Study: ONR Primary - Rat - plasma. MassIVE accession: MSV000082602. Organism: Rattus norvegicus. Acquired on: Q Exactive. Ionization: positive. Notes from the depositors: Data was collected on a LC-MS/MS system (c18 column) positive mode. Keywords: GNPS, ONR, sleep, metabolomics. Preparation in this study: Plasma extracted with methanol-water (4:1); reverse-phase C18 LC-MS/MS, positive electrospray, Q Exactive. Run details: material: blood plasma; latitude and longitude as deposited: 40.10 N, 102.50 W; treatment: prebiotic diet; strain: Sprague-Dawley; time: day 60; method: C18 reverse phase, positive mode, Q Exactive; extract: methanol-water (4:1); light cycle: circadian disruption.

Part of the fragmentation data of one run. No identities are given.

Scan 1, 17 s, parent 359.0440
359.0439 999
315.0536 49
313.0387 18
301.0381 117
287.0587 171
283.0265 20
271.0640 21
270.0517 21
269.0483 530
257.0484 76
255.0328 64
243.0327 23
226.0063 33
204.0244 135
199.9905 178
191.0401 31
189.0609 24
175.0450 19
160.0346 34
146.0190 37
138.0526 51
134.0188 47
132.0032 85
96.9218 31
80.9480 18
62.9821 94

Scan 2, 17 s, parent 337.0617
337.0616 999
279.0559 158
265.0636 18
261.0459 34
247.0664 68
235.0669 19
233.0509 62
221.0876 53
221.0525 21
217.0562 71
204.0243 283
203.0766 146
189.0614 17
182.0424 16
178.0086 72
175.0455 98
164.0294 50
162.0501 23
160.0345 37
146.0187 61
140.0681 142
138.0525 71
134.0187 15
132.0032 178
82.9451 14
80.9480 61
72.0810 13
62.9821 42

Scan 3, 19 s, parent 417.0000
382.0305 33
381.0753 33
381.0260 999
359.0440 85
323.0208 32
300.9393 33
269.0465 31
255.0320 107
199.9905 294
191.0405 69
135.0026 35
80.9480 87
62.9822 37

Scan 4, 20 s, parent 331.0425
305.0652 357
288.0580 62
287.0547 999
269.0443 418
261.0756 155
251.0341 62
243.0651 746
231.0650 95
225.0547 712
219.0650 55
217.0861 129
201.0544 96
200.0229 89
199.0753 274
197.0595 58
182.0341 58
181.0649 74
172.0281 75
164.0228 145
160.0280 52
146.0124 52
144.0332 80
142.0175 91
130.0176 53
128.0018 54
125.1073 111
72.9599 82
56.9658 419

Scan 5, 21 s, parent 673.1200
381.0254 356
337.0617 999
315.0794 704
204.0245 109
203.0766 34
199.9909 52

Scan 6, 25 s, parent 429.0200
349.0553 60
332.0481 50
331.0446 999
305.0655 193
288.0577 33
287.0547 477
269.0443 116
261.0753 65
251.0340 32
243.0652 303
225.0546 224
217.0861 41
199.0753 77
164.0228 42
136.0617 33
56.9653 68

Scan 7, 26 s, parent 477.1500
360.3310 57
331.0442 999
331.0060 83
314.2495 53
305.0652 89
302.0197 110
287.0537 475
269.0446 82
261.0756 72
243.0659 108
225.0552 62
112.0992 59
89.9562 60
86.0966 46

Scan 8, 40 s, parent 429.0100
331.0448 999
330.0028 55
313.8936 52
305.0655 121
287.0533 534
269.0441 98
243.0652 307
225.0546 228
218.8130 49
136.0615 238
72.0924 56
68.9670 43

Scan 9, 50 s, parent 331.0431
331.0473 509
308.8976 54
305.0665 315
288.0575 87
287.0549 999
269.0445 433
261.0746 186
251.0331 41
243.0652 796
231.0655 47
225.0545 680
217.0866 77
202.9898 39
201.0548 53
199.0750 293
190.0398 39
181.0649 59
172.0279 46
164.0231 151
156.0331 54
142.0176 67
130.0184 49
128.0017 57
125.1073 88
91.0387 42
85.0499 36
72.9600 51
56.9653 478

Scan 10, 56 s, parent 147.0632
147.0635 54
119.0684 169
118.0650 999
91.0542 66

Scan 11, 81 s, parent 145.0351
122.0192 999
118.0651 265
97.0075 101
84.9598 154

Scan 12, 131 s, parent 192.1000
192.1016 999
146.9742 48
133.0647 66
105.8666 43
69.0675 34

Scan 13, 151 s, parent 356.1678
356.1700 999
281.7168 48
225.2836 53
82.0705 39

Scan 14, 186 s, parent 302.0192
302.0190 110
243.0058 44
212.0249 37
176.9725 39
157.0060 43
148.9766 32
132.9455 40
130.9658 30
125.9606 33
116.9506 38
114.9352 38
112.0994 999
109.1011 35
99.9482 48
99.0919 40
97.0760 37
90.9475 111
72.9374 102
71.9296 93
70.0655 210
58.0655 33

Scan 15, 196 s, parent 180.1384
180.1381 483
175.0277 147
156.9707 134
155.9747 66
152.0235 57
139.9877 137
134.0127 343
116.9720 491
116.0020 447
97.9913 354
72.9373 30
56.9653 999

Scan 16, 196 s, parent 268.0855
263.0796 367
245.0696 999
227.0591 336
171.0332 72
123.0187 55
112.8473 60

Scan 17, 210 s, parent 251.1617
251.1611 999
229.0733 34

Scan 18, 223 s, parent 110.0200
96.0092 138
87.0041 999
77.9989 80
67.0546 129

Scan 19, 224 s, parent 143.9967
122.0192 999
121.9663 96
120.9807 113
120.0235 483
102.9702 199
97.0076 247
88.0232 142
84.9598 913
79.0180 223
56.9652 57

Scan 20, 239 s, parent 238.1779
238.1777 999
227.1589 40
220.1696 34
69.0450 159

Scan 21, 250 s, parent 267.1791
267.1788 999
222.1847 73
220.8837 48
207.1459 302
204.1742 129
202.8070 30
164.0969 30
139.9568 31
138.1283 46
135.0371 36
127.8315 32
103.1080 30
101.8894 30
84.0810 121
83.0218 173
57.0642 26

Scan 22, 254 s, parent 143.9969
122.0193 999
121.9662 174
120.9811 104
120.0236 414
102.9702 207
97.0077 211
88.0230 55
84.9598 758
79.0180 74
60.9581 61

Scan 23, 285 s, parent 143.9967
122.0192 911
121.9662 999
120.9808 78
120.9649 67
120.0236 403
103.9555 88
102.9702 142
97.0076 175
88.0232 87
84.9598 677
79.0181 159
62.9295 136
60.9579 59

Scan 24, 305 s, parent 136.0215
136.0215 999
129.9793 26
121.0885 28
111.9681 31
107.0856 76
94.8999 21
93.0697 57
91.0541 36
81.0699 23
79.0543 68
70.9420 33
67.0546 19

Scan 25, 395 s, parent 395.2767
395.2765 999
317.0233 65
291.3102 57
259.8813 60
181.8319 54
53.0569 50

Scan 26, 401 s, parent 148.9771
148.9772 242
130.0281 198
121.0284 999
93.0698 251
65.0389 236

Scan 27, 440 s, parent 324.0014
324.0021 118
282.9977 88
281.9902 59
265.9894 53
264.9883 999
239.0092 97
212.9693 87
206.1600 49
198.9535 240
198.8105 47
196.9978 61
196.9382 58
158.9586 66
130.9614 55
107.0575 74
91.9410 50
82.0220 41
69.0702 50
61.9165 46

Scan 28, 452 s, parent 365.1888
320.1626 35
319.1568 789
302.1487 49
301.1459 999
299.1294 264
297.1148 47
283.1333 52
281.1201 295
279.1048 198
264.9880 32
257.8477 33
165.0360 31
72.9374 56
70.9582 32

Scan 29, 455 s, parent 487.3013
470.0765 46
452.3068 49
451.3041 339
431.2373 85
376.1771 64
375.1719 999
319.1096 641
263.0470 312
62.0937 37
57.0704 331
54.0849 34

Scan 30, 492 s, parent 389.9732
389.9737 409
345.9824 455
321.9828 302
304.9812 193
301.9933 439
291.9721 999
279.0029 308
273.9620 389
264.9611 62
261.9981 97
253.0251 97
251.9925 86
218.9563 60
214.7677 54
204.9408 231
149.8985 218
146.0187 449
132.0031 647
130.9955 78
104.9923 75
97.0823 48
89.0387 44
67.0885 49
62.9166 40
